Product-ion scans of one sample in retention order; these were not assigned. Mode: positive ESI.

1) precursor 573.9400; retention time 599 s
strong (>30%): 133.085 145.101 199.086 226.952 232.901 263.134 266.162 379.916 403.813 419.909 439.743 482.790 565.383 565.898 571.821 572.430

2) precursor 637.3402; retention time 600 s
strong (>30%): 226.951 559.269 560.271 587.263 619.289 620.297
medium (5-30%): 421.243 422.242 430.915 473.225 477.226 485.229 486.232 498.902 500.218 504.252 531.235 545.256 546.256 550.288 554.360 561.274 573.239 588.268 592.261 621.293 634.141 635.149

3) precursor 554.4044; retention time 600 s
strong (>30%): 166.083 226.949 242.279 254.134 298.918 313.210 336.258 343.203 402.842 426.246 485.554 518.347 519.335 537.106 543.379 543.864 545.557 551.062 551.593 551.892 552.391 552.459 552.619 552.893

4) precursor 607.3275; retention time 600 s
strong (>30%): 460.222 461.228 547.267 548.274
medium (5-30%): 226.948 231.118 285.130 363.930 389.736 431.183 435.260 440.186 447.216 459.202 473.230 492.237 492.271 504.726 506.253 515.245 519.227 548.187 549.268 550.273 576.376 577.369 578.246 579.283

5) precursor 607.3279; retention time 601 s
strong (>30%): 547.269 548.270
medium (5-30%): 133.094 226.950 388.291 445.190 447.222 459.215 460.222 461.228 462.241 473.231 474.225 487.251 492.262 503.208 518.232 519.240 532.242 546.210 549.274 576.382 576.887 579.295 604.325 604.412 605.363 605.410

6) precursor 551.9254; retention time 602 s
strong (>30%): 131.070 144.077 188.098 226.985 254.140 270.279 280.284 503.358 526.106 542.929 543.390 543.888 544.373 549.315 549.493

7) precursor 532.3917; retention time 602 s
strong (>30%): 158.967 226.956 320.181 362.923 395.711 484.371 491.343 494.502 521.874 529.367 529.872 530.377
medium (5-30%): 530.490

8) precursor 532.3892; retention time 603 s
strong (>30%): 158.966 221.134 226.947 362.924 395.725 492.772 521.361 521.871 522.372 529.369 529.819 529.877 530.375
medium (5-30%): 135.051 177.104 188.106 210.113 232.138 254.141 270.219 342.697 367.313 377.216 380.781 498.284 514.334 529.324 530.880

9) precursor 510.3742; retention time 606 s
strong (>30%): 508.578
medium (5-30%): 226.953 508.360
weak (<5%): 298.185 442.867 499.358 499.852

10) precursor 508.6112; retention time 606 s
strong (>30%): 111.083 166.083 172.110 188.106 211.796 226.949 232.127 256.303 277.171 329.239 341.344 342.186 347.252 374.216 377.202 397.229 434.073 439.197 469.790 471.089 492.546 493.555 499.348 499.857 506.525 506.560

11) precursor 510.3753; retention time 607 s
strong (>30%): 508.581
medium (5-30%): 143.170 166.085 210.117 226.944 254.137 256.306 285.305 307.792 344.757 351.191 352.252 358.765 374.197 399.220 413.260 428.148 471.114 471.813 484.165 486.814 499.363 499.845 500.345 507.372 508.360

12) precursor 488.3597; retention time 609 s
strong (>30%): 156.143 216.920 231.031 314.237 321.165 351.002 351.204 351.693 352.910 375.330 420.187 429.203 448.144 477.845 478.345 485.344 485.393 486.349 486.381

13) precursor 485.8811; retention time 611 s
strong (>30%): 166.090 171.065 188.101 289.164 358.269 416.881 417.836 452.299 453.367 469.795 477.334 477.845 478.336 482.551 483.565

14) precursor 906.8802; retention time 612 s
strong (>30%): 226.946 362.929
medium (5-30%): 158.963 200.952 221.138 313.828 475.242 498.917 504.360 536.785 537.135 562.215 565.230 566.882 575.273 577.232 590.781 605.065 609.219 634.867 703.877 704.152 770.827 837.552 865.154 903.541 904.433 904.769

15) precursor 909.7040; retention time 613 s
strong (>30%): 158.965 226.949 634.865 702.853 836.273
medium (5-30%): 93.063 217.077 278.890 341.152 362.924 371.171 398.234 441.319 442.863 465.228 468.798 492.407 494.582 524.825 534.600 573.083 754.743 770.879 772.871 810.527 839.724

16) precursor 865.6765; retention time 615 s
strong (>30%): 158.965 226.953 252.875 320.861 329.225 352.897 362.923 367.904 378.908 411.472 466.516 494.570 498.890 503.438 522.264 522.869 524.829 555.771 563.067 566.885 607.204 613.217 681.887 731.830 752.747 795.870 796.758 797.129

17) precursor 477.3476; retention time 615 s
strong (>30%): 149.113 153.049 171.062 196.049 200.920 226.946 238.904 243.944 256.298 270.321 307.899 363.224 365.195 411.340 433.334 439.133 439.822 444.306 444.804 445.311 446.316 475.095 475.326 475.378
medium (5-30%): 474.109

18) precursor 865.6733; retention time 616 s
strong (>30%): 158.965 167.149 172.975 217.083 226.950 228.018 238.910 313.161 314.967 329.247 362.932 437.247 467.300 498.917 552.319 566.898 589.271 589.725 592.794 594.826 698.710 728.766 728.834 734.927 762.313 796.793 798.822 863.449

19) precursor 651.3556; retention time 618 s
strong (>30%): 559.273 560.272 587.259
medium (5-30%): 226.949 379.924 402.898 422.239 459.221 469.821 477.249 485.239 503.243 504.252 531.233 549.280 550.288 561.287 562.278 579.245 580.270 588.258 605.287 626.041 633.305 634.308 648.436 648.481 649.515

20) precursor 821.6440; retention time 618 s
strong (>30%): 158.960 226.948 242.924 256.972 290.238 345.182 362.922 364.801 431.341 446.893 463.363 467.554 567.294 583.820 606.828 617.133 626.344 641.866 674.301 685.439 689.493 704.241 751.652 753.536 755.718 784.788 786.194 818.556

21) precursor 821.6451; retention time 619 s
strong (>30%): 158.961 220.934 224.945 226.950 242.915 310.130 329.277 346.782 385.173 406.752 451.069 456.845 468.783 471.242 491.300 494.560 496.307 500.920 510.350 542.203 617.807 653.299 698.155 747.523 775.767
medium (5-30%): 552.838 819.566

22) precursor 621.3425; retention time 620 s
strong (>30%): 561.289 562.297
medium (5-30%): 146.116 158.966 160.967 213.102 226.944 363.142 398.902 424.922 447.252 461.234 462.237 473.102 487.782 507.234 522.601 546.266 547.270 554.367 554.868 560.250 560.447 561.164 563.306 565.231 593.283 594.276

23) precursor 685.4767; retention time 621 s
strong (>30%): 158.928 226.949 296.864 315.208 321.868 337.841 362.913 412.883 460.399 564.265 592.654 643.809
medium (5-30%): 346.789 550.725

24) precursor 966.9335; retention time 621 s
strong (>30%): 494.565 495.299
medium (5-30%): 226.956 279.193 495.567 496.302 921.729
weak (<5%): 242.927 244.913 279.063 284.281 284.814 320.876 363.255 404.906 447.899 497.577 498.308 514.787 525.372 727.297 757.201 762.226 898.916 914.119 938.592 939.603 953.597

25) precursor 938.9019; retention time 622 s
strong (>30%): 466.532 467.535
medium (5-30%): 226.947 303.803 345.018 362.925 367.921 391.061 446.885 466.853 467.877 468.533 474.886 498.892 504.252 519.241 541.817 553.181 583.888 690.460 808.812 867.766
weak (<5%): 243.943 472.902 496.292 557.209 702.853

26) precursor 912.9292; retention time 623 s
strong (>30%): 522.597 523.602
medium (5-30%): 158.961 226.952 259.166 260.170 369.197 460.869 508.678 524.601 524.825 525.596 747.533 778.589 838.300 840.717 909.646 910.658
weak (<5%): 216.919 308.890 410.476 466.522 521.488 524.866 543.979 774.829 865.727

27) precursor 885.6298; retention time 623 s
strong (>30%): 494.562 495.566
medium (5-30%): 226.948 229.147 295.938 320.862 357.102 361.232 362.931 394.335 411.474 413.282 427.271 430.911 453.235 493.538 495.303 496.568 515.243 550.469 575.274 576.290 611.244 657.976 783.729 787.853 798.722 817.586

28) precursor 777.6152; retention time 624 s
strong (>30%): 127.077 158.962 226.950 239.176 260.899 294.935 308.845 320.862 321.001 334.797 352.887 362.928 371.166 391.283 392.315 420.880 442.865 444.864 494.586 500.141 521.225 522.601 566.881 582.865 646.827 655.509 656.498 748.492

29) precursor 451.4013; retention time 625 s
strong (>30%): 156.203 158.961 184.892 200.866 217.081 223.120 226.946 244.898 259.038 265.965 294.941 337.850 341.161 374.336 381.303 413.268 448.365 449.727

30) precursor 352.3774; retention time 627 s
strong (>30%): 111.083 123.117 142.116 143.137 170.156 171.175 206.203 216.917 331.325

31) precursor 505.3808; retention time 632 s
strong (>30%): 158.969 184.891 256.294 362.918 388.846 427.025 491.375 496.302 502.494 503.330 503.418 503.502 503.842
medium (5-30%): 437.191

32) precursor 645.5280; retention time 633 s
strong (>30%): 226.954 308.148 326.879 639.439 643.313
medium (5-30%): 184.897 259.033 306.909 351.192 359.374 362.945 444.882 482.426 503.464 507.165 562.809 608.487 642.440 642.624 643.492

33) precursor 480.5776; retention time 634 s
strong (>30%): 480.581
medium (5-30%): 477.403
weak (<5%): 158.974 204.873 319.328 364.055 371.835 382.434

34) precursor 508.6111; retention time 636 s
strong (>30%): 508.616
medium (5-30%): 107.970 158.984 226.962 232.793 256.284 270.332 281.829 300.879 306.924 308.911 357.059 359.059 360.830 371.199 397.789 397.936 434.817 443.137 469.819 476.339 476.838 489.843 492.583 505.388 506.388 506.435 506.598

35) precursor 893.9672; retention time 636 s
strong (>30%): 494.599 495.603
medium (5-30%): 226.965 496.607

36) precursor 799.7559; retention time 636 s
strong (>30%): 400.382 401.391
medium (5-30%): 90.986 105.076 122.101 190.133 226.964 227.004 246.203 281.923 310.379 362.943 363.956 371.099 400.291 400.439 402.390 424.913 434.867 456.327 522.634 524.734 524.848 526.864 592.850 634.936 710.680 797.584

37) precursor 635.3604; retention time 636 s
strong (>30%): 561.322 635.366
medium (5-30%): 158.974 226.968 235.142 236.151 362.953 430.942 433.229 434.280 460.179 460.257 461.253 470.846 473.282 475.275 487.275 499.921 519.302 533.290 534.295 535.302 562.329 563.332 564.338 589.308 621.704 633.475

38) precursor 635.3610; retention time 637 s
strong (>30%): 635.367
medium (5-30%): 226.966 235.145 362.950 430.942 561.324
weak (<5%): 158.973 236.144 422.363 431.219 432.939 433.269 434.279 459.260 460.254 461.263 462.271 498.934 519.266 533.291 534.291 562.328 562.395 563.329 589.318 607.327 632.484 633.472

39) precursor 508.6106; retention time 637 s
strong (>30%): 508.614
medium (5-30%): 158.989 185.906 226.965 276.170 319.844 371.175 374.893 380.253 451.226 471.136 505.379 506.370 506.560
weak (<5%): 252.881 256.322 284.347 306.909 345.309 439.177 464.089 464.538 489.852 492.560 505.337 505.534 506.615

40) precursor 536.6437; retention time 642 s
strong (>30%): 136.117 184.896 192.194 200.956 220.746 226.954 255.064 284.342 330.932 335.089 353.846 372.176 382.818 397.815 404.930 422.364 453.807 453.840 467.342 468.796 471.804 475.380 518.588 533.351 533.467 533.851 534.581 534.868

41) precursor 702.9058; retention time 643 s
strong (>30%): 226.951 362.925 430.914 498.900
medium (5-30%): 128.953 156.998 158.963 184.889 227.960 273.128 431.919 432.816 432.969 470.792 478.835 495.572 499.884 500.907 508.599 563.473 566.891 567.907 603.746 629.854 635.469 646.355 700.527 701.000

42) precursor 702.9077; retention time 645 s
strong (>30%): 158.961 226.952 430.915
medium (5-30%): 90.978 159.969 232.901 242.283 294.939 295.936 307.098 357.061 362.928 445.120 457.845 466.557 467.529 498.900 566.891 568.890 570.933 585.453 621.777 628.425 636.815 642.554 665.401 672.903 700.624

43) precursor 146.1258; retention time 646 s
strong (>30%): 103.954 105.953 121.965 123.963 131.960
medium (5-30%): 93.942 100.108 101.118 109.001 122.966 131.834 133.959 134.086 143.988

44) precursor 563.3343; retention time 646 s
strong (>30%): 158.965 226.950 362.925 430.909 433.200 433.240 434.243 435.252 436.265 447.220 461.228 475.246 507.269 534.252 535.287 536.308 536.358 561.286
medium (5-30%): 183.100 406.213 448.129 462.244 463.278 476.239 490.271 505.262 517.269 561.392

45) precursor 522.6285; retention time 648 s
strong (>30%): 270.313 271.316 520.570
medium (5-30%): 122.094 182.892 268.305 269.144 269.206 298.339 306.072 307.058 318.867 321.867 331.838 339.209 350.731 353.705 365.130 388.342 388.856 418.865 421.337 430.922 455.334 456.830 481.273 487.449 517.232

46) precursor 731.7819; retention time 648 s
strong (>30%): 366.372 367.376
medium (5-30%): 158.962 226.950 362.919 368.379
weak (<5%): 170.148 252.875 389.389

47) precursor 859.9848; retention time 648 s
strong (>30%): 494.562 495.567
medium (5-30%): 496.568 522.593
weak (<5%): 523.594

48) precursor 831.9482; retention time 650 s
strong (>30%): 466.533 494.572
medium (5-30%): 96.988 133.058 158.966 204.947 220.930 226.950 227.973 323.050 327.239 381.162 393.035 393.197 404.802 430.912 467.537 488.461 492.547 495.571 498.915 567.782 572.463 634.862 706.396 765.498 768.690 829.712

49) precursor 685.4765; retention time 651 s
strong (>30%): 218.985 226.948 252.869 267.062 292.957 306.017 311.961 319.142 321.855 335.131 352.838 362.917 398.937 430.918 450.105 482.261 509.193 523.595 527.217 542.228 584.262 641.281 642.283 642.325 643.289 665.476 671.688 681.441

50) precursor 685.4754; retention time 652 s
strong (>30%): 226.951 362.916
medium (5-30%): 153.166 158.876 242.931 243.947 263.860 276.941 294.934 320.856 346.787 503.670 542.233 560.280 574.230 595.291 599.259 605.920 642.167 642.285 644.298 660.811 683.319 683.440 683.505 683.546

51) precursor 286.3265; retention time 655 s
strong (>30%): 284.295
medium (5-30%): 284.330
weak (<5%): 203.863 233.147 247.190 249.247

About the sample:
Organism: Cyanobacteria
Instrument: maXis
Preparation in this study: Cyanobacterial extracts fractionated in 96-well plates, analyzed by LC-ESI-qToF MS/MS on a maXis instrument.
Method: LC-ESI-qToF MS/MS, maXis
Data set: Cyanobacteria
